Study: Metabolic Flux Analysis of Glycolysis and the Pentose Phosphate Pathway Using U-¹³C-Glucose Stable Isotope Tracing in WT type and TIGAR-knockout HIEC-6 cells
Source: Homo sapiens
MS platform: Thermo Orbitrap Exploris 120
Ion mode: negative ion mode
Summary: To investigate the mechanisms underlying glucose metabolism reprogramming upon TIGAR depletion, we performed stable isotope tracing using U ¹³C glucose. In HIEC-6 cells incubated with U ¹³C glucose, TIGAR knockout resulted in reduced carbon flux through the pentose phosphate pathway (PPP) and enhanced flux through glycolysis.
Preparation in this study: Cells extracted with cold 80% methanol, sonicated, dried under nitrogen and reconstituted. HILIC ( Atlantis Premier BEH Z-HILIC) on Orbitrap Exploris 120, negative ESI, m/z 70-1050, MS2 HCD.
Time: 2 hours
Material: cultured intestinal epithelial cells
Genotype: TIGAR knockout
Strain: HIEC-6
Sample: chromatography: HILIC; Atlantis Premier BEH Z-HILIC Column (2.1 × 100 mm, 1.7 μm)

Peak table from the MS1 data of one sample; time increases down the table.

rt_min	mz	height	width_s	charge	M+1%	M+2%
3.36	238.9688	2.7e5	6	-	-	-
3.36	116.9725	4.1e5	3	-	-	-
3.36	187.8847	2.3e5	1	-	-	-
3.37	211.9292	4.7e5	3	-	-	-
3.37	144.8664	8.5e5	1	-	-	-
3.37	190.8592	7.6e5	1	-	-	-
3.37	174.8291	4.9e5	1	-	-	-
3.37	189.8818	2.4e5	1	-	-	-
3.37	210.9314	2.4e5	3	-	-	-
3.37	176.8261	1.7e5	2	-	-	-
3.37	153.8686	1.2e6	1	-	-	-
3.37	195.8108	9.0e5	1	-	-	-
3.37	199.8050	7.8e5	1	-	-	-
3.37	155.8656	7.0e5	1	-	-	-
3.38	276.9315	1.0e6	1	-	-	-
3.38	223.0685	9.3e5	1	-	-	-
3.38	180.8596	9.2e5	1	-	-	-
3.38	216.8538	6.9e5	1	-	-	-
3.38	138.8901	6.8e5	1	-	-	-
3.38	181.0718	6.7e5	1	-	-	-
3.38	144.8697	6.5e5	1	-	-	-
3.38	146.8668	6.3e5	1	-	-	-
3.38	177.8599	6.2e5	1	-	-	-
3.38	178.8588	6.0e5	1	-	-	-
3.38	302.0517	5.7e5	1	-	-	-
3.38	258.1095	4.2e5	1	-	-	-
3.38	268.8009	4.1e5	2	-	-	-
3.38	238.9128	4.1e5	1	-	-	-
3.38	182.8616	4.0e5	1	-	-	-
3.38	96.9221	3.9e5	1	-	-	-
3.38	132.0303	3.8e5	1	-	-	-
3.38	179.8601	3.5e5	1	-	-	-
3.38	174.8271	2.4e5	1	-	-	-
3.38	270.7980	2.2e5	1	-	-	-
3.38	234.8023	2.1e5	1	-	-	-
3.38	179.8570	1.8e5	1	-	-	-
3.38	150.8876	1.8e5	2	-	-	-
3.38	198.9543	1.4e6	1	-	-	-
3.38	96.9696	1.2e6	1	-	-	-
3.38	201.0709	9.6e5	1	1	25	21
3.38	195.0436	9.3e5	1	-	-	-
3.38	78.9590	7.8e5	1	-	-	-
3.38	271.0927	5.4e5	1	-	-	-
3.38	283.0299	5.2e5	1	-	-	-
3.38	132.8863	5.0e5	1	-	-	-
3.38	216.9649	3.4e5	1	-	-	-
3.38	225.0656	2.9e5	1	-	-	-
3.38	182.8566	2.8e5	1	-	-	-
3.38	102.0197	2.3e5	1	-	-	-
3.38	240.0512	2.1e5	1	-	-	-
3.39	92.0345	7.2e5	11	-	-	-
3.39	695.3322	2.2e5	5	-	-	-
3.41	132.8678	4.2e5	1	-	-	-
3.41	197.9732	1.7e5	10	-	-	-
3.42	223.0500	1.7e6	5	-	-	-
3.42	92.0345	6.0e5	1	-	-	-
3.42	132.9002	6.8e5	2	-	-	-
3.42	137.8918	5.7e5	2	-	-	-
3.42	220.0495	2.4e5	5	-	-	-
3.43	135.8948	1.7e6	1	-	-	-
3.44	160.8420	1.2e6	11	-	-	-
3.44	836.0088	2.3e5	4	-	-	-
3.44	137.8919	7.3e5	1	-	-	-
3.44	165.8326	2.0e5	2	-	-	-
3.44	693.3349	1.9e5	2	-	-	-
3.45	836.6746	2.8e5	4	3	78	-
3.45	218.1034	2.1e5	4	-	-	-
3.45	87.9726	1.8e5	5	-	-	-
3.45	872.0097	1.7e5	2	-	-	-
3.45	97.9313	3.5e5	7	-	-	-
3.46	92.9280	1.5e6	3	-	-	-
3.46	116.9286	1.2e6	3	-	-	-
3.46	165.8403	5.2e5	2	-	-	-
3.46	258.1095	3.0e5	2	-	-	-
3.46	132.9002	1.3e6	2	-	-	-
3.46	100.9259	5.7e5	9	-	-	-
3.46	840.0026	2.3e5	7	-	-	-
3.47	192.0336	5.3e5	4	-	-	-
3.47	129.0324	2.2e5	4	-	-	-
3.48	838.0060	3.8e5	9	1	57	-
3.48	227.9605	1.8e5	5	-	-	-
3.48	70.9461	3.6e5	11	-	-	-
3.48	838.6716	2.6e5	4	3	84	-
3.48	88.0404	2.1e5	5	-	-	-
3.48	129.8929	1.8e5	6	-	-	-
3.49	140.9758	4.5e5	9	-	-	-
3.49	170.8332	3.8e5	4	-	-	-
3.49	839.3383	3.2e5	1	-	-	-
3.49	193.9791	2.6e5	9	-	-	-
3.49	137.8919	1.4e6	3	-	-	-
3.49	132.8679	1.0e6	7	-	-	-
3.49	142.9729	4.3e5	10	-	-	-
3.49	117.0194	4.0e5	7	-	-	-
3.49	84.9512	2.1e5	5	-	-	-
3.49	142.0510	1.8e5	8	-	-	-
3.49	118.9182	1.7e5	1	-	-	-
3.50	74.0247	3.1e5	5	-	-	-
3.50	695.9987	2.5e5	3	-	-	-
3.50	220.0930	1.7e6	2	1	8	-
3.50	244.0938	8.3e5	4	-	-	-
3.50	73.0295	3.0e5	8	-	-	-
3.51	134.8979	5.7e5	2	-	-	-
3.51	82.9541	5.2e5	8	-	-	-
3.51	146.8668	5.0e5	8	-	-	-
3.51	178.8587	4.4e5	5	-	-	-
3.51	131.8900	2.1e5	5	-	-	-
3.51	158.0823	1.9e5	2	-	-	-
3.51	202.0821	1.9e5	3	-	-	-
3.51	283.0298	5.5e5	5	-	-	-
3.51	74.0247	4.3e5	1	-	-	-
3.51	134.8907	3.9e5	2	-	-	-
3.51	195.9761	3.3e5	9	-	-	-
3.51	217.0830	3.0e5	3	-	-	-
3.51	72.9431	2.2e5	10	-	-	-
3.51	78.9590	1.2e6	7	-	-	-
3.51	146.0459	8.8e5	3	-	-	-
3.51	302.0517	4.3e5	6	-	-	-
3.51	197.9579	3.8e5	4	-	-	-
3.51	183.0663	2.1e5	8	-	-	-
3.51	154.9474	1.9e5	5	-	-	-
3.51	241.0014	1.7e5	1	-	-	-
3.52	325.0266	5.0e5	5	-	-	-
3.52	132.8863	4.7e5	6	-	-	-
3.52	96.9221	3.9e5	6	-	-	-
3.52	837.3401	3.1e5	8	-	-	-
3.52	836.0098	2.0e5	3	-	-	-
3.52	282.0334	1.9e5	4	-	-	-
3.52	198.9543	1.3e6	6	-	-	-
3.52	96.9696	1.2e6	7	-	-	-
3.52	130.8892	1.2e6	7	-	-	-
3.52	128.8922	1.2e6	7	-	-	-
3.52	116.0354	6.2e5	4	-	-	-
3.52	289.0500	5.7e5	4	-	-	-
3.52	80.9652	3.3e5	3	-	-	-
3.52	320.0623	2.1e5	4	-	-	-
3.52	373.1254	2.1e5	5	-	-	-
3.52	148.0526	1.9e5	2	-	-	-
3.53	217.0298	1.5e6	6	-	-	-
3.53	276.9316	9.4e5	5	-	-	-
3.53	170.8321	7.1e5	5	-	-	-
3.53	164.0717	3.8e5	10	-	-	-
3.53	321.0035	3.6e5	2	-	-	-
3.53	258.9210	3.6e5	3	-	-	-
3.53	312.9084	3.4e5	4	-	-	-
3.53	232.9247	2.6e5	5	-	-	-
3.53	275.9353	2.4e5	4	-	-	-
3.53	199.9540	2.3e5	2	-	-	-
3.53	216.9649	2.2e5	7	-	-	-
3.53	89.0244	8.6e5	6	-	-	-
3.53	177.8599	7.9e5	5	-	-	-
3.53	159.9393	5.9e5	5	-	-	-
3.53	367.1053	1.9e5	5	-	-	-
3.53	129.8691	1.7e5	5	-	-	-
3.54	165.8329	5.7e5	4	-	-	-
3.54	179.8570	2.5e5	5	-	-	-
3.54	271.0394	1.8e5	3	-	-	-
3.54	319.0065	4.9e5	5	-	-	-
3.54	240.0514	3.4e5	5	-	-	-
3.54	98.9491	3.1e5	7	-	-	-
3.54	180.8558	2.5e5	4	-	-	-
3.54	327.0237	1.9e5	5	-	-	-
3.54	257.9247	1.7e5	3	-	-	-
3.55	238.9128	6.6e5	4	-	-	-
3.55	174.8609	5.6e5	5	-	-	-
3.55	117.9287	4.2e5	4	-	-	-
3.55	179.8601	3.4e5	6	-	-	-
3.55	88.0404	3.1e5	8	-	-	-
3.55	182.8565	3.0e5	5	-	-	-
3.55	277.9313	2.1e5	5	-	-	-
3.55	148.8638	2.0e5	7	-	-	-
3.55	180.0666	1.8e5	7	-	-	-
3.55	174.8285	1.8e5	4	-	-	-
3.55	129.8706	1.7e5	9	-	-	-
3.55	180.8596	1.1e6	5	-	-	-
3.55	201.0710	9.3e5	6	1	20	-
3.55	114.9493	7.0e5	4	-	-	-
3.55	178.8588	6.9e5	4	-	-	-
3.55	195.9059	6.0e5	2	-	-	-
3.55	116.0717	5.5e5	16	-	-	-
3.55	112.9225	4.4e5	14	-	-	-
3.55	182.8616	4.0e5	5	-	-	-
3.55	176.8593	3.8e5	4	-	-	-
3.55	285.0014	2.8e5	2	-	-	-
3.55	176.8953	2.8e5	2	-	-	-
3.55	234.8024	2.8e5	3	-	-	-
3.55	240.7932	2.2e5	2	-	-	-
3.55	231.8028	1.9e5	2	-	-	-
3.55	160.9374	1.8e5	5	-	-	-
3.55	538.5204	1.7e5	2	-	-	-
3.56	138.8901	9.1e5	5	-	-	-
3.56	217.8539	5.1e5	4	-	-	-
3.56	242.7902	3.8e5	1	-	-	-
3.56	316.7229	3.4e5	2	-	-	-
3.56	157.9083	2.4e5	4	-	-	-
3.56	156.9446	2.3e5	3	-	-	-
3.56	192.9114	2.2e5	2	-	-	-
3.56	230.8011	2.1e5	1	-	-	-
3.56	278.9814	2.1e5	4	-	-	-
3.56	236.7994	2.1e5	5	-	-	-
3.56	142.9249	1.9e5	4	-	-	-
3.56	316.8902	1.7e5	5	-	-	-
3.56	237.9165	1.7e5	7	-	-	-
3.56	195.8108	1.0e6	4	-	-	-
3.56	332.6969	8.7e5	2	-	-	-
3.56	160.9356	8.1e5	4	-	-	-
3.56	256.7671	6.5e5	2	-	-	-
3.56	172.8300	5.0e5	3	-	-	-
3.56	260.7613	4.9e5	2	-	-	-
3.56	112.8961	4.7e5	2	-	-	-
3.56	330.6997	3.8e5	2	-	-	-
3.56	318.7199	3.0e5	3	-	-	-
3.56	480.5617	2.8e5	2	-	-	-
3.56	98.0247	2.8e5	8	-	-	-
3.56	234.7987	2.7e5	2	-	-	-
3.56	688.3827	2.7e5	2	-	-	-
3.56	690.3796	2.5e5	2	-	-	-
3.56	540.5177	2.4e5	2	-	-	-
3.56	120.0316	2.4e5	30	-	-	-
3.56	155.9111	2.3e5	3	-	-	-
3.56	406.6292	2.2e5	2	-	-	-
3.56	314.7257	2.1e5	2	-	-	-
3.56	173.0567	2.1e5	2	-	-	-
3.56	201.8021	2.0e5	4	-	-	-
3.56	228.8037	2.0e5	3	-	-	-
3.56	114.9195	1.8e5	7	-	-	-
3.56	466.5854	1.7e5	1	-	-	-
3.56	114.9341	1.7e5	8	-	-	-
3.56	153.8686	1.5e6	3	-	-	-
3.56	197.8079	1.3e6	9	1	13	59
3.56	155.8656	1.1e6	2	-	-	-
3.56	258.7642	8.8e5	2	-	-	-
3.56	334.6940	6.7e5	2	-	-	-
3.56	482.5591	4.8e5	2	-	-	-
3.56	706.3542	4.5e5	2	-	-	-
3.56	632.4214	3.8e5	2	-	-	-
3.56	704.3564	3.6e5	2	-	-	-
3.56	558.4888	3.1e5	2	-	-	-
3.56	628.4268	2.9e5	1	-	-	-
3.56	702.3593	2.7e5	1	-	-	-
3.56	214.8594	2.7e5	4	-	-	-
3.56	177.9032	2.6e5	2	-	-	-
3.56	484.5565	2.6e5	2	-	-	-
3.56	616.4474	2.5e5	2	-	-	-
3.56	692.3772	2.4e5	2	-	-	-
3.56	200.8061	2.4e5	2	-	-	-
3.56	614.4503	2.2e5	2	-	-	-
3.56	157.8627	2.2e5	3	-	-	-
3.56	782.2838	2.2e5	1	-	-	-
3.56	262.7589	2.0e5	2	-	-	-
3.56	156.8657	1.8e5	1	-	-	-
3.56	992.1012	1.7e5	1	-	-	-
3.57	556.4916	3.6e5	2	-	-	-
3.57	708.3513	3.4e5	2	-	-	-
3.57	1004.0808	3.4e5	2	-	-	-
3.57	1006.0786	3.2e5	2	-	-	-
3.57	988.1074	3.2e5	2	-	-	-
3.57	1002.0834	3.1e5	1	-	-	-
3.57	219.8454	3.0e5	1	-	-	-
3.57	630.4242	2.9e5	2	-	-	-
3.57	554.4944	2.7e5	2	-	-	-
3.57	634.4183	2.6e5	1	-	-	-
3.57	114.9207	2.5e5	12	-	-	-
3.57	710.3489	2.2e5	1	-	-	-
3.57	1008.0750	2.1e5	1	-	-	-
3.57	336.6913	2.0e5	2	-	-	-
3.57	990.1050	2.0e5	2	-	-	-
3.57	118.8997	1.9e5	5	-	-	-
3.57	156.9909	1.4e6	1	-	-	-
3.57	156.9123	3.2e5	10	-	-	-
3.57	189.8614	3.1e5	2	-	-	-
3.57	257.8192	2.7e5	2	-	-	-
3.57	255.8222	2.2e5	2	-	-	-
3.58	110.8991	1.8e6	1	-	-	-
3.58	130.0874	9.5e5	7	-	-	-
3.58	211.9292	7.8e5	5	-	-	-
3.58	187.8848	3.9e5	2	-	-	-
3.58	167.9393	2.4e5	3	-	-	-
3.58	134.0472	2.3e5	20	-	-	-
3.58	189.8818	2.3e5	4	-	-	-
3.58	186.8869	2.1e5	1	-	-	-
3.58	281.2486	2.0e5	25	-	-	-
3.58	75.0088	9.9e5	1	-	-	-
3.58	179.0561	7.2e5	2	-	-	-
3.58	102.0197	5.2e5	1	-	-	-
3.58	85.0043	4.9e5	10	-	-	-
3.58	210.9313	4.1e5	5	-	-	-
3.58	191.9838	4.0e5	2	-	-	-
3.58	213.9263	2.7e5	4	-	-	-
3.59	74.0239	8.4e5	2	-	-	-
3.59	71.0139	7.6e5	1	-	-	-
3.59	146.0459	6.6e5	2	-	-	-
3.59	112.9856	3.1e5	2	-	-	-
3.59	187.0919	3.0e5	2	-	-	-
3.59	119.0170	2.2e5	2	-	-	-
3.59	221.0307	2.0e5	1	-	-	-
3.59	304.8560	4.0e5	3	-	-	-
3.59	306.8533	2.8e5	3	-	-	-
3.59	114.0561	1.7e5	12	-	-	-
3.60	116.9725	3.2e5	4	-	-	-
3.60	402.8329	2.8e5	3	-	-	-
3.60	598.7869	2.0e5	2	-	-	-
3.60	600.7845	1.8e5	4	-	-	-
3.60	796.7386	2.1e5	3	1	20	59
3.60	500.8101	1.9e5	3	-	-	-
3.60	134.9434	9.6e5	4	-	-	-
3.60	698.7614	1.9e5	4	-	-	-
3.60	142.9752	1.8e5	9	-	-	-
3.60	696.7640	1.8e5	2	-	-	-
3.61	431.9275	1.0e6	10	-	-	-
3.61	230.9234	4.9e5	4	-	-	-
3.61	404.8303	2.3e5	3	-	-	-
3.61	662.7666	2.2e5	10	-	-	-
3.61	407.8832	2.1e5	4	-	-	-
3.61	505.8600	1.9e5	4	-	-	-
3.61	794.7412	1.7e5	4	-	-	-
3.61	328.9005	1.8e6	4	1	7	48
3.61	426.8774	1.1e6	4	1	10	61
3.61	524.8544	6.8e5	4	1	14	75
3.61	201.0255	5.0e5	4	-	-	-
3.61	312.9266	1.8e5	5	-	-	-
3.62	529.9045	9.5e5	9	1	21	-
3.62	622.8314	6.7e5	4	1	14	79
3.62	720.8085	4.9e5	4	1	20	94
3.62	818.7855	4.9e5	3	1	18	88
3.62	332.9529	4.7e5	10	1	11	-
3.62	532.9249	4.6e5	9	1	20	-
3.62	916.7624	2.6e5	3	1	31	102
3.62	232.9206	2.1e5	4	-	-	-
3.62	664.7642	1.9e5	9	-	-	-
3.62	744.8530	1.4e6	3	1	19	49
3.62	130.0874	6.8e5	2	-	-	-
3.62	842.8297	6.7e5	3	1	23	54
3.62	940.8066	3.0e5	3	1	24	83
3.62	858.7205	2.0e5	9	1	20	104
3.63	157.9942	1.2e6	3	-	-	-
3.63	356.9411	1.9e5	3	-	-	-
3.63	454.9176	1.9e5	3	-	-	-
3.63	430.9298	3.2e5	9	-	-	-
3.63	650.8719	1.7e5	4	1	20	-
3.64	760.7436	1.7e5	9	-	-	-
3.65	113.0244	7.0e5	2	-	-	-
3.65	191.9838	5.5e5	4	-	-	-
3.65	89.0429	4.7e5	2	-	-	-
3.65	167.0657	2.1e5	5	-	-	-
3.65	92.0345	1.8e6	3	-	-	-
3.65	74.0239	9.2e5	5	-	-	-
3.65	71.0138	8.1e5	3	-	-	-
3.65	118.0412	7.7e5	3	-	-	-
3.65	85.0295	5.1e5	5	-	-	-
3.65	101.0244	4.5e5	6	-	-	-
3.65	123.0484	3.5e5	6	-	-	-
3.65	119.0350	3.1e5	6	-	-	-
3.66	185.0762	4.8e5	4	-	-	-
3.66	130.0874	6.2e5	3	-	-	-
3.66	215.0330	4.8e5	3	-	-	-
3.66	244.0939	1.9e5	2	1	19	-
3.67	113.0244	7.1e5	2	1	7	-
3.68	118.0412	7.0e5	3	-	-	-
3.68	161.0456	1.9e5	6	-	-	-
3.69	191.9838	5.9e5	3	-	-	-
3.69	173.0568	3.2e5	4	-	-	-
3.69	89.0429	4.2e5	2	-	-	-
3.70	71.0139	6.8e5	2	1	6	-
3.70	310.9344	2.4e5	9	-	-	-
3.70	338.9690	2.0e5	5	-	-	-
3.70	336.9710	1.3e6	9	-	-	-
3.70	132.9464	1.2e6	2	-	-	-
3.70	434.9479	9.5e5	9	1	12	-
3.70	550.8967	7.8e5	3	-	-	-
3.70	842.8297	5.7e5	3	1	23	58
3.70	882.7649	3.4e5	5	-	-	-
3.70	728.8789	2.6e5	5	1	20	-
3.70	980.7418	2.4e5	3	1	23	70
3.70	531.9023	2.3e5	9	1	37	-
3.70	940.8064	2.2e5	3	1	24	-
3.70	590.8320	1.8e5	9	-	-	-
3.70	453.9233	1.7e5	3	-	-	-
3.70	604.8655	1.7e5	5	-	-	-
3.71	744.8529	1.0e6	3	1	18	49
3.71	333.9507	9.1e5	10	-	-	-
3.71	686.8110	6.6e5	8	1	16	47
3.71	784.7881	4.9e5	5	1	15	-
3.71	630.9019	4.7e5	5	-	-	-
3.71	408.9113	2.6e5	5	-	-	-
3.72	528.9068	4.1e5	9	-	-	-
3.72	549.9023	2.7e5	4	-	-	-
3.72	334.9483	2.1e5	4	1	37	23
3.72	506.8883	2.1e5	9	-	-	-
3.72	942.8045	1.8e5	3	-	-	-
3.72	786.7861	3.0e5	8	-	-	-
3.72	884.7636	2.6e5	4	-	-	-
3.73	588.8340	3.8e5	9	1	16	-
3.73	128.0353	1.3e6	8	-	-	-
3.73	238.9939	7.9e5	10	-	-	-
3.73	191.9838	6.5e5	1	-	-	-
3.73	436.9458	2.2e5	5	-	-	-
3.74	112.9225	2.6e5	5	-	-	-
3.74	320.9971	1.9e5	6	-	-	-
3.74	118.0510	2.7e5	3	-	-	-
3.75	221.0307	8.5e5	2	1	7	-
